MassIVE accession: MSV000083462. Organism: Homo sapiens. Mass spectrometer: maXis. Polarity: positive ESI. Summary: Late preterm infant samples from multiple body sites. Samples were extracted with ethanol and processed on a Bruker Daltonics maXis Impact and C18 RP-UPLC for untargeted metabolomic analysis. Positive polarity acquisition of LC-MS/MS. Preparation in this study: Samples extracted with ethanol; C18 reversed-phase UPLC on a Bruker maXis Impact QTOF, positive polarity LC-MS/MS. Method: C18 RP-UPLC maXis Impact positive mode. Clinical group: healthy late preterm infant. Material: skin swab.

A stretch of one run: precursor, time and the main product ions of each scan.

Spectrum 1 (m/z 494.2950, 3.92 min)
m/z 89.061 I 58.63; m/z 102.068 I 37.69; m/z 133.085 I 100.00; m/z 146.092 I 19.64; m/z 177.113 I 56.68
m/z 215.021 I 30.92; m/z 267.053 I 30.45; m/z 283.151 I 26.74; m/z 285.059 I 39.93; m/z 303.030 I 27.05
m/z 337.103 I 21.89; m/z 491.263 I 42.52; m/z 491.765 I 25.60; m/z 492.265 I 20.13

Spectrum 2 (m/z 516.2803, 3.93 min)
m/z 89.059 I 3.81; m/z 133.085 I 6.61; m/z 135.114 I 3.12; m/z 144.076 I 2.17; m/z 177.112 I 4.03
m/z 193.158 I 4.25; m/z 211.169 I 4.31; m/z 233.079 I 2.79; m/z 277.100 I 2.04; m/z 305.133 I 3.34
m/z 513.271 I 15.32; m/z 513.773 I 11.10; m/z 514.272 I 4.96; m/z 516.278 I 100.00

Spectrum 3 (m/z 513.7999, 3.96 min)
m/z 89.060 I 66.41; m/z 102.068 I 19.07; m/z 105.033 I 18.23; m/z 131.069 I 18.23; m/z 133.085 I 100.00
m/z 177.112 I 42.14; m/z 211.168 I 19.07; m/z 233.078 I 42.65; m/z 259.084 I 17.22; m/z 285.058 I 17.72
m/z 305.135 I 93.80; m/z 318.169 I 38.62; m/z 511.287 I 24.41; m/z 512.266 I 35.28

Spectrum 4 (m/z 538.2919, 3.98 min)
m/z 89.060 I 2.77; m/z 133.086 I 8.58; m/z 144.076 I 3.65; m/z 166.090 I 2.69; m/z 177.108 I 3.68
m/z 181.047 I 2.23; m/z 277.093 I 5.52; m/z 285.066 I 1.59; m/z 323.149 I 1.83; m/z 337.101 I 10.72
m/z 535.284 I 12.30; m/z 535.784 I 8.81; m/z 536.281 I 5.72; m/z 538.292 I 100.00

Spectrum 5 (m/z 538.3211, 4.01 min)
m/z 89.059 I 66.95; m/z 102.068 I 21.96; m/z 124.081 I 52.91; m/z 133.085 I 100.00; m/z 177.111 I 47.97
m/z 233.077 I 21.27; m/z 243.090 I 35.31; m/z 261.099 I 70.47; m/z 277.090 I 21.44; m/z 337.099 I 52.37
m/z 351.178 I 19.68; m/z 535.281 I 73.45; m/z 535.786 I 28.65; m/z 536.290 I 65.03

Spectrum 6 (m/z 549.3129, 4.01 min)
m/z 89.060 I 4.22; m/z 133.085 I 9.74; m/z 233.076 I 11.32; m/z 237.109 I 7.49; m/z 337.102 I 100.00
m/z 338.104 I 21.13; m/z 365.133 I 4.83

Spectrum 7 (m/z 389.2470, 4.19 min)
m/z 107.046 I 3.50; m/z 149.056 I 3.62; m/z 215.022 I 4.88; m/z 227.126 I 7.41; m/z 251.125 I 4.08
m/z 262.061 I 2.30; m/z 277.080 I 2.56; m/z 285.059 I 3.68; m/z 306.081 I 2.64; m/z 337.104 I 2.79
m/z 373.195 I 5.95; m/z 387.239 I 2.58; m/z 387.266 I 2.99; m/z 389.247 I 100.00

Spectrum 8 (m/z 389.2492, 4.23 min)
m/z 149.057 I 3.84; m/z 155.108 I 3.18; m/z 174.078 I 2.89; m/z 215.018 I 3.51; m/z 217.083 I 8.56
m/z 227.125 I 3.99; m/z 235.091 I 3.29; m/z 247.083 I 4.10; m/z 265.095 I 3.11; m/z 387.193 I 4.72
m/z 387.239 I 3.22; m/z 387.264 I 5.49; m/z 389.247 I 100.00

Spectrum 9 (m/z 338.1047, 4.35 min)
m/z 109.065 I 13.66; m/z 179.005 I 9.23; m/z 335.178 I 62.46; m/z 336.183 I 100.00; m/z 338.105 I 32.24

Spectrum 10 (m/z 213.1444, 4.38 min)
m/z 95.048 I 10.25; m/z 105.034 I 100.00; m/z 106.038 I 12.16; m/z 109.102 I 6.71; m/z 149.058 I 52.05
m/z 150.065 I 5.39

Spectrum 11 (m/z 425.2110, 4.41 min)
m/z 123.040 I 5.92; m/z 137.094 I 5.49; m/z 143.068 I 5.49; m/z 152.993 I 5.06; m/z 180.988 I 10.06
m/z 209.075 I 11.10; m/z 213.148 I 4.88; m/z 215.024 I 5.86; m/z 387.200 I 5.49; m/z 423.197 I 19.09
m/z 423.233 I 12.63; m/z 425.212 I 100.00

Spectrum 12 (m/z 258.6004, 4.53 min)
m/z 95.050 I 5.30; m/z 105.033 I 100.00; m/z 106.036 I 9.28; m/z 131.000 I 4.24; m/z 160.989 I 13.96
m/z 163.074 I 40.82; m/z 164.076 I 4.27; m/z 179.000 I 31.10; m/z 193.015 I 4.47; m/z 197.011 I 64.79
m/z 198.013 I 4.78; m/z 215.021 I 88.77; m/z 216.023 I 7.20; m/z 229.038 I 6.01

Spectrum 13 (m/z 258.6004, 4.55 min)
m/z 95.049 I 6.20; m/z 105.033 I 100.00; m/z 106.037 I 7.26; m/z 160.989 I 12.40; m/z 163.074 I 29.15
m/z 179.000 I 25.42; m/z 197.010 I 49.39; m/z 211.028 I 4.33; m/z 215.020 I 81.25; m/z 216.022 I 6.48
m/z 229.037 I 4.76

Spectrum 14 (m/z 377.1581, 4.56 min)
m/z 105.034 I 23.72; m/z 149.056 I 5.85; m/z 160.989 I 7.51; m/z 178.999 I 15.03; m/z 191.057 I 7.84
m/z 197.010 I 22.45; m/z 209.068 I 5.97; m/z 215.021 I 42.68; m/z 258.098 I 100.00; m/z 259.097 I 4.77
m/z 295.082 I 17.08; m/z 313.093 I 26.44

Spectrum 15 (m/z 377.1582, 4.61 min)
m/z 105.033 I 13.65; m/z 145.068 I 6.09; m/z 160.991 I 7.82; m/z 179.000 I 13.60; m/z 191.056 I 8.61
m/z 197.010 I 32.32; m/z 197.081 I 19.32; m/z 206.085 I 11.31; m/z 209.066 I 9.09; m/z 215.020 I 52.34
m/z 258.099 I 100.00; m/z 277.072 I 7.48; m/z 295.082 I 36.08; m/z 313.093 I 26.00

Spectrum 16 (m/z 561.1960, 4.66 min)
m/z 179.002 I 10.33; m/z 197.010 I 19.04; m/z 215.021 I 25.37; m/z 255.052 I 6.20; m/z 261.107 I 31.74
m/z 295.081 I 41.21; m/z 313.094 I 50.49; m/z 314.095 I 8.64; m/z 321.167 I 8.05; m/z 323.078 I 100.00
m/z 323.178 I 7.54; m/z 324.080 I 13.20; m/z 341.087 I 79.44; m/z 342.091 I 9.44

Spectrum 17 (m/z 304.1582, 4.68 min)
m/z 105.033 I 44.51; m/z 160.992 I 17.54; m/z 179.000 I 50.88; m/z 197.010 I 70.21; m/z 213.077 I 14.53
m/z 215.018 I 100.00; m/z 216.022 I 14.23; m/z 229.070 I 19.91; m/z 231.088 I 32.35; m/z 247.083 I 27.32
m/z 251.091 I 18.41; m/z 269.103 I 57.96; m/z 271.120 I 14.81; m/z 287.113 I 90.14

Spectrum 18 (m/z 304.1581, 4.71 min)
m/z 105.032 I 12.29; m/z 160.989 I 17.11; m/z 178.997 I 17.44; m/z 191.055 I 10.84; m/z 197.011 I 54.64
m/z 213.076 I 11.50; m/z 215.021 I 100.00; m/z 217.074 I 11.70; m/z 231.085 I 14.01; m/z 243.087 I 12.62
m/z 247.081 I 24.39; m/z 269.103 I 39.18; m/z 287.112 I 45.26; m/z 295.082 I 15.00

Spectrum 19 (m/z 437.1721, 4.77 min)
m/z 175.109 I 4.80; m/z 235.131 I 14.01; m/z 317.132 I 4.14; m/z 377.154 I 11.67; m/z 435.158 I 100.00
m/z 435.234 I 6.95; m/z 435.265 I 8.87; m/z 437.170 I 7.14

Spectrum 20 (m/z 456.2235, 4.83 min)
m/z 107.086 I 9.02; m/z 125.095 I 25.43; m/z 135.116 I 8.42; m/z 149.058 I 16.23; m/z 189.111 I 17.61
m/z 211.091 I 84.79; m/z 212.093 I 8.42; m/z 245.135 I 35.65; m/z 267.118 I 69.68; m/z 268.121 I 9.79
m/z 287.101 I 6.70; m/z 453.212 I 8.16; m/z 453.277 I 12.80; m/z 456.225 I 100.00

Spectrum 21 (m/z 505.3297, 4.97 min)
m/z 153.083 I 2.61; m/z 189.112 I 3.67; m/z 227.124 I 8.95; m/z 228.132 I 2.23; m/z 233.075 I 5.90
m/z 245.135 I 4.65; m/z 261.109 I 6.55; m/z 265.141 I 3.86; m/z 267.152 I 2.37; m/z 283.153 I 2.88
m/z 301.163 I 2.93; m/z 471.259 I 3.29; m/z 503.288 I 10.53; m/z 505.329 I 100.00

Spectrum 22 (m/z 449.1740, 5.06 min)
m/z 125.097 I 7.90; m/z 139.050 I 5.11; m/z 139.109 I 5.88; m/z 189.110 I 6.46; m/z 227.127 I 5.76
m/z 233.074 I 5.39; m/z 241.142 I 10.23; m/z 245.136 I 6.49; m/z 259.149 I 9.67; m/z 333.092 I 21.70
m/z 447.195 I 5.18; m/z 447.233 I 9.74; m/z 447.272 I 7.23; m/z 449.173 I 100.00

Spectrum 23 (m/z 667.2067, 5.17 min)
m/z 337.102 I 59.28; m/z 338.105 I 10.07; m/z 353.096 I 100.00; m/z 353.223 I 8.47; m/z 354.100 I 18.09

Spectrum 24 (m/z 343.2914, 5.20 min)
m/z 105.033 I 19.49; m/z 163.074 I 21.36; m/z 183.173 I 5.97; m/z 240.230 I 100.00; m/z 241.231 I 15.23

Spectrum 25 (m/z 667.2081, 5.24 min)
m/z 335.177 I 8.18; m/z 335.212 I 8.20; m/z 337.101 I 91.75; m/z 338.104 I 20.04; m/z 353.096 I 100.00
m/z 353.228 I 4.26; m/z 354.099 I 18.03; m/z 355.103 I 4.39; m/z 609.241 I 8.64

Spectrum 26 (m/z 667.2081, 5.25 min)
m/z 227.139 I 9.58; m/z 335.186 I 8.67; m/z 335.212 I 10.97; m/z 337.101 I 97.61; m/z 338.103 I 20.43
m/z 353.095 I 100.00; m/z 354.100 I 18.86; m/z 489.201 I 4.17; m/z 549.222 I 7.10; m/z 609.244 I 14.64
m/z 610.246 I 5.17; m/z 665.401 I 4.92

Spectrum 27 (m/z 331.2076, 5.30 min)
m/z 81.070 I 4.62; m/z 105.031 I 29.08; m/z 125.096 I 13.92; m/z 149.057 I 100.00; m/z 150.060 I 11.99
m/z 165.054 I 11.87; m/z 189.109 I 4.89

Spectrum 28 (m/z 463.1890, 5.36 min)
m/z 125.094 I 2.56; m/z 149.059 I 1.77; m/z 227.125 I 2.69; m/z 233.072 I 3.06; m/z 241.141 I 2.22
m/z 243.078 I 2.54; m/z 347.107 I 20.69; m/z 348.111 I 3.23; m/z 460.335 I 2.05; m/z 461.241 I 6.35
m/z 463.188 I 100.00

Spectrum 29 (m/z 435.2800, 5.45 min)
m/z 121.038 I 13.15; m/z 139.049 I 100.00; m/z 140.051 I 11.57; m/z 417.266 I 8.50; m/z 433.248 I 10.50
m/z 435.278 I 60.99

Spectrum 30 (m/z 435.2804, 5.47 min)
m/z 121.038 I 18.36; m/z 139.049 I 100.00; m/z 141.127 I 4.54; m/z 417.270 I 6.54; m/z 433.253 I 17.66
m/z 435.278 I 57.71

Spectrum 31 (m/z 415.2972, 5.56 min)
m/z 105.035 I 3.18; m/z 149.057 I 4.95; m/z 368.302 I 4.75; m/z 371.209 I 4.38; m/z 413.224 I 4.25
m/z 413.291 I 13.09; m/z 415.297 I 100.00

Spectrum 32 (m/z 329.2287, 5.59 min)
m/z 93.069 I 4.93; m/z 95.085 I 6.85; m/z 97.064 I 4.33; m/z 97.103 I 4.17; m/z 105.033 I 29.59
m/z 105.069 I 4.88; m/z 107.085 I 5.53; m/z 128.061 I 5.15; m/z 133.098 I 10.08; m/z 147.117 I 4.71
m/z 149.058 I 100.00; m/z 150.057 I 5.26; m/z 265.211 I 6.08; m/z 327.241 I 6.19

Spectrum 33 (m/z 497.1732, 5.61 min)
m/z 121.096 I 2.20; m/z 133.086 I 3.20; m/z 179.105 I 2.22; m/z 233.075 I 10.63; m/z 261.106 I 17.65
m/z 262.107 I 2.20; m/z 267.049 I 2.17; m/z 283.169 I 2.76; m/z 359.167 I 2.28; m/z 371.199 I 2.20
m/z 381.092 I 10.03; m/z 382.101 I 2.68; m/z 495.259 I 6.37; m/z 497.172 I 100.00

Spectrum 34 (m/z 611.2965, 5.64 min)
m/z 189.110 I 2.07; m/z 197.077 I 1.88; m/z 211.090 I 5.39; m/z 213.103 I 1.40; m/z 227.128 I 2.12
m/z 337.099 I 1.68; m/z 338.104 I 1.77; m/z 401.215 I 1.54; m/z 423.194 I 16.70; m/z 424.198 I 3.11
m/z 437.209 I 9.61; m/z 438.212 I 2.88; m/z 609.328 I 3.23; m/z 611.296 I 100.00

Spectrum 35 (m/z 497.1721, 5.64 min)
m/z 149.097 I 1.56; m/z 155.104 I 1.64; m/z 233.076 I 13.20; m/z 261.103 I 9.38; m/z 262.115 I 1.66
m/z 285.054 I 1.92; m/z 305.094 I 2.28; m/z 381.090 I 10.66; m/z 382.091 I 4.05; m/z 494.277 I 1.81
m/z 495.250 I 2.36; m/z 495.288 I 3.82; m/z 495.374 I 2.60; m/z 497.172 I 100.00

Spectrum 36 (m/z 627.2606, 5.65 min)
m/z 213.111 I 15.65; m/z 227.125 I 37.77; m/z 245.071 I 7.03; m/z 263.073 I 9.75; m/z 337.100 I 12.93
m/z 439.157 I 42.48; m/z 453.177 I 26.46; m/z 457.171 I 26.59; m/z 471.181 I 10.93; m/z 542.009 I 7.85
m/z 624.029 I 100.00; m/z 625.026 I 16.47; m/z 625.317 I 12.52; m/z 627.261 I 80.47

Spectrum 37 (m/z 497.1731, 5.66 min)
m/z 133.088 I 1.41; m/z 233.076 I 24.52; m/z 234.075 I 2.79; m/z 235.080 I 1.07; m/z 261.105 I 4.26
m/z 283.172 I 1.36; m/z 305.099 I 1.07; m/z 306.091 I 0.98; m/z 375.137 I 1.03; m/z 381.091 I 21.45
m/z 382.095 I 6.54; m/z 495.269 I 1.63; m/z 497.172 I 100.00

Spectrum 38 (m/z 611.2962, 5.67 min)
m/z 189.110 I 3.56; m/z 197.074 I 4.06; m/z 211.092 I 5.23; m/z 227.124 I 4.93; m/z 337.102 I 5.41
m/z 371.203 I 2.30; m/z 385.185 I 3.56; m/z 417.085 I 2.51; m/z 423.194 I 20.07; m/z 424.205 I 2.93
m/z 437.211 I 7.29; m/z 608.305 I 2.66; m/z 609.314 I 8.69; m/z 611.299 I 100.00

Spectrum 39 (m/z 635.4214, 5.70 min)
m/z 319.180 I 2.32; m/z 321.204 I 3.28; m/z 335.216 I 3.23; m/z 337.100 I 5.31; m/z 351.202 I 2.58
m/z 355.171 I 2.81; m/z 393.217 I 2.34; m/z 451.158 I 4.04; m/z 453.171 I 2.45; m/z 632.332 I 2.73
m/z 633.298 I 5.00; m/z 633.367 I 10.39; m/z 633.409 I 10.91; m/z 635.425 I 100.00

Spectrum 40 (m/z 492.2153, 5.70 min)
m/z 105.031 I 43.63; m/z 129.049 I 25.51; m/z 133.102 I 14.48; m/z 149.021 I 32.37; m/z 149.057 I 88.57
m/z 163.073 I 54.49; m/z 233.076 I 88.77; m/z 277.060 I 42.09; m/z 287.199 I 14.66; m/z 375.132 I 18.48
m/z 381.091 I 100.00; m/z 489.296 I 32.76; m/z 490.235 I 15.81; m/z 490.294 I 23.43

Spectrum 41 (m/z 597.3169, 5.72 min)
m/z 125.095 I 2.49; m/z 183.098 I 2.39; m/z 189.111 I 2.47; m/z 211.092 I 4.67; m/z 227.124 I 7.97
m/z 351.211 I 2.02; m/z 387.234 I 2.04; m/z 407.052 I 2.41; m/z 409.217 I 18.90; m/z 410.217 I 2.55
m/z 413.212 I 3.74; m/z 437.208 I 8.20; m/z 595.336 I 21.11; m/z 597.318 I 100.00

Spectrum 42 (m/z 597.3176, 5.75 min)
m/z 189.109 I 4.67; m/z 211.094 I 6.26; m/z 227.125 I 4.54; m/z 337.106 I 4.35; m/z 371.209 I 4.06
m/z 387.234 I 6.55; m/z 395.198 I 2.69; m/z 409.213 I 20.28; m/z 410.219 I 5.18; m/z 413.219 I 3.79
m/z 437.210 I 8.11; m/z 594.327 I 3.79; m/z 595.332 I 29.54; m/z 597.316 I 100.00

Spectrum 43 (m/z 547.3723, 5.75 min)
m/z 155.105 I 2.00; m/z 189.105 I 2.18; m/z 227.125 I 2.29; m/z 233.071 I 9.25; m/z 261.103 I 3.36
m/z 335.215 I 5.04; m/z 337.100 I 49.56; m/z 338.103 I 13.84; m/z 431.271 I 2.31; m/z 544.322 I 2.68
m/z 545.253 I 4.83; m/z 545.351 I 32.45; m/z 547.372 I 100.00

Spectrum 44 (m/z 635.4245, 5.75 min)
m/z 189.111 I 2.59; m/z 211.093 I 2.33; m/z 227.125 I 2.57; m/z 321.204 I 3.02; m/z 337.102 I 8.11
m/z 351.204 I 2.49; m/z 365.135 I 2.14; m/z 436.241 I 2.06; m/z 632.385 I 2.86; m/z 633.266 I 2.81
m/z 633.344 I 6.15; m/z 633.411 I 13.61; m/z 635.426 I 100.00

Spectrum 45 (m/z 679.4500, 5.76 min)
m/z 335.211 I 5.56; m/z 337.100 I 59.86; m/z 337.229 I 5.11; m/z 338.104 I 10.43; m/z 365.131 I 100.00
m/z 365.185 I 6.56; m/z 366.136 I 25.32; m/z 367.151 I 5.26; m/z 367.206 I 14.21; m/z 385.189 I 8.68
m/z 437.186 I 8.01; m/z 438.192 I 10.10; m/z 677.433 I 12.82; m/z 679.454 I 96.44

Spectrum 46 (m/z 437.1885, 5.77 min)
m/z 119.088 I 1.73; m/z 121.041 I 2.32; m/z 160.992 I 1.61; m/z 215.018 I 2.50; m/z 261.038 I 1.40
m/z 303.118 I 2.33; m/z 371.205 I 2.41; m/z 417.271 I 3.45; m/z 427.260 I 1.66; m/z 435.265 I 10.55
m/z 437.188 I 100.00

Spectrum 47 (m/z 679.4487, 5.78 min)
m/z 337.101 I 44.21; m/z 337.234 I 6.06; m/z 338.102 I 10.82; m/z 365.131 I 100.00; m/z 365.194 I 6.88
m/z 366.137 I 20.53; m/z 367.144 I 4.33; m/z 367.205 I 9.09; m/z 437.187 I 43.48; m/z 438.191 I 39.18
m/z 439.193 I 7.90; m/z 677.432 I 16.20; m/z 679.449 I 82.18

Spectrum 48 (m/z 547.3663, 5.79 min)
m/z 119.085 I 2.49; m/z 125.095 I 3.14; m/z 135.079 I 4.21; m/z 149.057 I 4.44; m/z 227.138 I 2.66
m/z 233.077 I 12.08; m/z 261.109 I 7.81; m/z 335.217 I 5.15; m/z 337.100 I 52.25; m/z 337.227 I 3.40
m/z 338.104 I 11.31; m/z 339.104 I 3.24; m/z 545.358 I 33.98; m/z 547.371 I 100.00

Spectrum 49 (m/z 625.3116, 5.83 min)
m/z 437.209 I 4.90; m/z 477.984 I 4.81; m/z 539.999 I 12.12; m/z 558.009 I 4.17; m/z 622.021 I 100.00
m/z 623.023 I 26.61; m/z 625.311 I 18.27

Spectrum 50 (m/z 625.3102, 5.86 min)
m/z 477.983 I 4.42; m/z 540.000 I 11.90; m/z 558.009 I 4.39; m/z 622.021 I 100.00; m/z 623.024 I 26.32
m/z 625.312 I 6.48

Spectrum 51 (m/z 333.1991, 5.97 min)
m/z 105.033 I 32.15; m/z 149.058 I 100.00; m/z 150.061 I 11.00; m/z 178.998 I 5.01; m/z 197.010 I 8.97
m/z 215.019 I 13.62

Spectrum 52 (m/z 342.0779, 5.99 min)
m/z 105.033 I 100.00; m/z 106.038 I 9.05; m/z 149.058 I 76.27; m/z 150.061 I 8.39; m/z 150.982 I 22.24
m/z 168.992 I 8.93; m/z 176.997 I 7.34; m/z 194.973 I 6.99; m/z 195.008 I 11.14; m/z 212.982 I 21.90
m/z 230.992 I 9.59; m/z 238.998 I 24.37; m/z 265.009 I 8.78; m/z 283.023 I 29.17

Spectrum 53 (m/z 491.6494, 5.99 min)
m/z 105.033 I 29.61; m/z 149.058 I 51.46; m/z 150.061 I 5.09; m/z 197.010 I 5.62; m/z 215.020 I 8.97
m/z 267.051 I 6.37; m/z 285.061 I 7.90; m/z 334.092 I 100.00; m/z 335.095 I 12.72; m/z 371.076 I 12.00
m/z 389.087 I 8.35; m/z 475.101 I 28.64; m/z 476.105 I 7.37

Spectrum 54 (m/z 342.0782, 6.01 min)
m/z 95.049 I 6.99; m/z 105.033 I 100.00; m/z 106.035 I 7.21; m/z 149.058 I 81.10; m/z 150.061 I 5.71
m/z 150.983 I 23.75; m/z 163.074 I 6.05; m/z 168.993 I 7.64; m/z 194.972 I 5.80; m/z 195.008 I 12.68
m/z 212.982 I 20.06; m/z 238.997 I 22.36; m/z 265.011 I 7.35; m/z 283.023 I 23.36

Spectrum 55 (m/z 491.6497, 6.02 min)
m/z 105.033 I 29.42; m/z 149.058 I 53.37; m/z 150.062 I 5.65; m/z 197.009 I 5.76; m/z 215.020 I 9.74
m/z 267.051 I 6.18; m/z 285.061 I 7.79; m/z 334.092 I 100.00; m/z 335.095 I 13.10; m/z 371.075 I 12.96
m/z 389.087 I 9.16; m/z 475.101 I 28.59; m/z 476.104 I 7.56

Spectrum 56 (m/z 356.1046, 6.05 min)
m/z 105.033 I 41.58; m/z 119.047 I 12.83; m/z 149.058 I 100.00; m/z 150.061 I 5.49; m/z 178.998 I 6.45
m/z 197.009 I 9.45; m/z 215.021 I 14.50; m/z 285.063 I 4.53; m/z 311.077 I 4.63

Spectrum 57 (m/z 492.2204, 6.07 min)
m/z 105.033 I 29.54; m/z 149.058 I 50.63; m/z 150.062 I 5.00; m/z 197.010 I 4.70; m/z 215.020 I 8.46
m/z 267.050 I 5.98; m/z 285.061 I 7.72; m/z 334.092 I 100.00; m/z 335.095 I 10.55; m/z 371.076 I 12.24
m/z 389.086 I 7.02; m/z 475.101 I 26.03; m/z 476.103 I 7.28

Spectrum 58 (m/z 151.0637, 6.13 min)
m/z 77.039 I 19.43; m/z 95.049 I 27.98; m/z 96.052 I 4.00; m/z 105.035 I 100.00; m/z 106.038 I 12.95
m/z 149.057 I 17.75

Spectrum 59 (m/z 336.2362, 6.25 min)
m/z 105.032 I 81.64; m/z 106.036 I 29.47; m/z 149.059 I 91.31; m/z 150.059 I 36.96; m/z 197.009 I 36.72
m/z 215.023 I 100.00; m/z 229.073 I 40.58; m/z 247.081 I 26.32; m/z 318.202 I 24.63

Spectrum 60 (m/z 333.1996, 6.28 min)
m/z 105.033 I 27.27; m/z 109.100 I 4.93; m/z 121.029 I 4.14; m/z 149.058 I 100.00; m/z 150.060 I 10.71
m/z 215.020 I 8.48; m/z 229.071 I 4.24; m/z 233.067 I 4.60; m/z 247.081 I 10.59
